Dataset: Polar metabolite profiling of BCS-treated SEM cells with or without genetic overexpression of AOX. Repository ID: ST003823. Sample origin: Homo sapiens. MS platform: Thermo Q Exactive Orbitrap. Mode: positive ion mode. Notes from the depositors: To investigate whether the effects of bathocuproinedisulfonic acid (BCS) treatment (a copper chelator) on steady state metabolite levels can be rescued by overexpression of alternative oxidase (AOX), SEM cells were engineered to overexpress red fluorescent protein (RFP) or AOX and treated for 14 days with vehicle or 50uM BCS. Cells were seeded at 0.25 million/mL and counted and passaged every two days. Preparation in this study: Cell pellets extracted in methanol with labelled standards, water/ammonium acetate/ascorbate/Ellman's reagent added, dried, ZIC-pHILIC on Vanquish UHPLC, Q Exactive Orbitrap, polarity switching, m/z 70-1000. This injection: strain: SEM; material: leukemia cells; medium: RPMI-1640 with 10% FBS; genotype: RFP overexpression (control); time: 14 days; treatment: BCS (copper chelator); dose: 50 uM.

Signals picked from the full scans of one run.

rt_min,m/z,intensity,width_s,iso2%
3.30,125.096,8.8e4,48,-
3.30,140.070,7.6e4,22,-
3.30,253.081,7.1e4,18,-
3.30,135.080,7.0e4,33,-
3.30,285.205,4.6e4,12,-
3.30,71.085,4.5e4,24,-
3.30,189.131,4.4e4,10,-
3.30,172.060,4.3e4,7,-
3.30,279.092,4.1e4,22,-
3.32,662.017,1.4e5,25,-
3.32,97.076,8.9e4,19,-
3.32,166.106,8.0e4,31,-
3.32,200.091,7.5e4,15,-
3.32,926.817,7.3e4,18,-
3.32,160.096,6.6e4,87,-
3.32,648.457,6.3e4,127,-
3.32,235.153,5.8e4,100,-
3.35,240.086,4.3e5,18,-
3.35,130.050,1.7e5,24,-
3.35,243.111,1.5e5,13,-
3.35,633.021,8.6e4,10,-
3.35,297.107,8.3e4,24,-
3.35,97.651,7.6e4,19,-
3.35,126.055,7.4e4,45,-
3.35,270.154,7.3e4,42,-
3.35,615.987,5.9e4,22,-
3.35,270.115,5.5e4,54,-
3.35,164.067,5.0e4,33,-
3.37,912.840,2.6e5,22,-
3.37,532.013,2.0e5,24,-
3.37,905.887,2.0e5,32,-
3.37,232.081,1.2e5,18,-
3.37,156.065,1.0e5,48,-
3.37,211.071,6.7e4,75,-
3.37,524.957,6.2e4,25,-
3.37,293.174,5.6e4,24,-
3.37,400.252,5.2e4,42,-
3.39,911.845,2.5e5,21,-
3.39,894.844,2.5e5,18,40
3.39,484.898,2.2e5,31,-
3.39,325.101,1.6e5,24,-
3.39,253.127,1.3e5,39,-
3.39,613.991,1.2e5,25,-
3.39,187.071,1.2e5,18,-
3.39,154.086,1.1e5,34,-
3.39,147.076,1.1e5,18,-
3.39,461.357,9.8e4,92,-
3.39,681.475,7.4e4,86,-
3.39,116.070,7.1e4,101,-
3.39,206.102,6.2e4,13,-
3.39,228.159,5.3e4,9,-
3.39,470.898,5.0e4,12,-
3.42,599.055,3.0e5,21,-
3.42,483.906,2.1e5,30,-
3.42,136.061,2.0e5,19,-
3.42,187.107,2.0e5,13,-
3.42,205.081,1.2e5,22,-
3.42,255.097,1.1e5,12,-
3.42,450.918,1.0e5,21,-
3.42,97.652,9.9e4,15,-
3.42,162.076,7.1e4,16,-
3.42,272.060,6.6e4,9,-
3.42,461.205,6.2e4,13,-
3.42,528.909,5.8e4,18,-
3.42,184.038,5.3e4,27,-
3.42,253.179,5.2e4,31,-
3.44,102.074,4.9e5,6,-
3.44,250.987,3.7e5,84,-
3.44,329.096,2.1e5,16,-
3.44,900.852,1.4e5,16,-
3.44,137.071,1.4e5,22,-
3.44,121.076,7.2e4,58,-
3.44,179.081,6.9e4,22,-
3.44,158.190,6.8e4,7,-
3.44,124.075,6.0e4,18,-
3.44,256.226,4.5e4,9,-
3.47,139.086,1.2e5,16,-
3.47,327.046,9.4e4,13,-
3.47,84.044,7.1e4,37,-
3.47,533.016,5.5e4,18,-
3.47,902.849,5.5e4,15,-
3.47,235.169,5.4e4,133,-
3.47,279.179,5.2e4,34,-
3.47,273.071,5.0e4,19,-
3.49,101.072,1.8e5,12,-
3.49,102.068,1.3e5,12,-
3.49,393.063,9.1e4,16,-
3.49,271.044,6.9e4,15,-
3.49,438.376,6.5e4,22,-
3.49,125.107,6.4e4,21,-
3.49,281.138,6.1e4,24,-
3.49,314.145,6.0e4,52,-
3.49,185.083,5.8e4,6,-
3.49,97.101,5.0e4,13,-
3.52,529.013,3.0e5,13,-
3.52,523.954,2.5e5,26,-
3.52,347.143,1.9e5,13,-
3.52,186.076,9.0e4,61,-
3.52,422.975,8.6e4,47,-
3.52,139.050,8.3e4,89,-
3.52,907.884,8.3e4,28,-
3.52,85.028,6.9e4,15,-
3.52,297.241,6.6e4,10,-
3.52,79.021,6.2e4,92,-
3.52,609.912,6.2e4,9,-
3.52,182.092,6.0e4,10,-
3.52,165.113,5.9e4,16,-
3.52,330.007,5.9e4,63,-
3.52,559.994,5.3e4,30,-
3.52,136.075,5.2e4,21,-
3.52,109.101,5.2e4,76,-
3.54,468.901,5.6e5,27,-
3.54,290.086,4.4e5,16,-
3.54,270.315,4.4e5,41,-
3.54,201.086,2.0e5,16,-
3.54,169.060,1.9e5,16,-
3.54,168.084,9.8e4,16,-
3.54,279.057,6.9e4,29,-
3.54,174.112,6.7e4,53,-
3.54,134.081,6.7e4,12,-
3.54,283.189,6.4e4,44,-
3.54,207.017,6.4e4,34,-
3.54,306.080,6.3e4,9,-
3.54,116.143,6.2e4,73,-
3.54,157.072,6.1e4,9,-
3.54,139.988,5.9e4,32,-
3.54,204.122,5.6e4,25,-
3.54,549.952,5.2e4,13,-
3.54,144.102,4.7e4,18,-
3.57,315.087,1.4e5,13,-
3.57,531.407,5.5e4,62,-
3.57,368.262,5.4e4,12,-
3.57,202.071,4.8e4,7,-
3.57,163.148,4.5e4,12,-
3.59,100.063,1.2e5,18,-
3.59,450.965,8.5e4,19,-
3.59,87.044,7.1e4,28,-
3.59,344.205,7.1e4,29,-
3.59,151.111,6.7e4,40,-
3.59,186.089,6.2e4,18,-
3.59,267.195,5.9e4,95,-
3.59,252.188,4.9e4,10,-
3.59,283.174,3.8e4,24,-
3.61,906.889,9.5e4,24,-
3.61,165.065,7.9e4,15,-
3.61,502.242,7.8e4,82,-
3.61,849.893,7.5e4,18,-
3.61,169.097,7.4e4,28,-
3.61,134.060,6.8e4,15,-
3.61,97.101,6.4e4,13,-
3.61,427.102,6.3e4,6,-
3.61,722.503,6.1e4,34,-
3.61,252.049,5.9e4,69,-
3.61,248.169,5.2e4,43,-
3.61,157.060,4.4e4,12,-
3.61,384.293,4.3e4,13,-
3.64,302.049,3.4e5,15,-
3.64,152.070,3.3e5,15,-
3.64,127.086,3.1e5,23,-
3.64,269.046,1.2e5,7,-
3.64,421.320,6.7e4,47,-
3.64,172.169,5.2e4,13,-
3.64,158.093,4.8e4,19,-
3.66,213.098,3.1e5,81,-
3.66,359.107,3.0e5,16,-
3.66,214.090,2.1e5,87,-
3.66,131.034,1.6e5,12,-
3.66,385.047,1.3e5,25,-
3.66,235.007,1.2e5,12,-
3.66,182.065,6.1e4,9,-
3.66,284.039,5.2e4,12,-
3.66,287.221,4.7e4,18,-
3.66,685.194,4.4e4,12,-
3.66,90.055,4.1e4,15,-
3.66,308.278,3.9e4,12,-
3.69,111.055,2.9e5,18,-
3.69,195.076,2.3e5,22,-
3.69,146.117,1.5e5,18,-
3.69,150.055,9.1e4,15,-
3.69,446.219,8.3e4,10,-
3.69,95.060,8.2e4,19,-
3.69,877.909,8.0e4,28,-
3.69,112.075,5.5e4,38,-
3.69,203.102,5.4e4,10,-
3.69,368.423,5.1e4,91,-
3.69,133.101,4.9e4,15,-
3.69,81.044,4.0e4,18,-
3.69,816.696,3.8e4,13,-
3.71,487.003,3.2e5,13,-
3.71,381.018,2.4e5,28,-
3.71,168.065,1.5e5,19,-
3.71,111.493,1.4e5,72,-
3.71,481.940,7.2e4,37,-
3.71,377.143,6.8e4,16,-
3.71,388.251,6.7e4,45,-
3.71,356.278,5.5e4,31,-
3.71,253.179,5.1e4,9,-
3.71,153.065,4.5e4,23,-
3.71,177.054,4.3e4,13,-
3.71,221.138,4.2e4,12,-
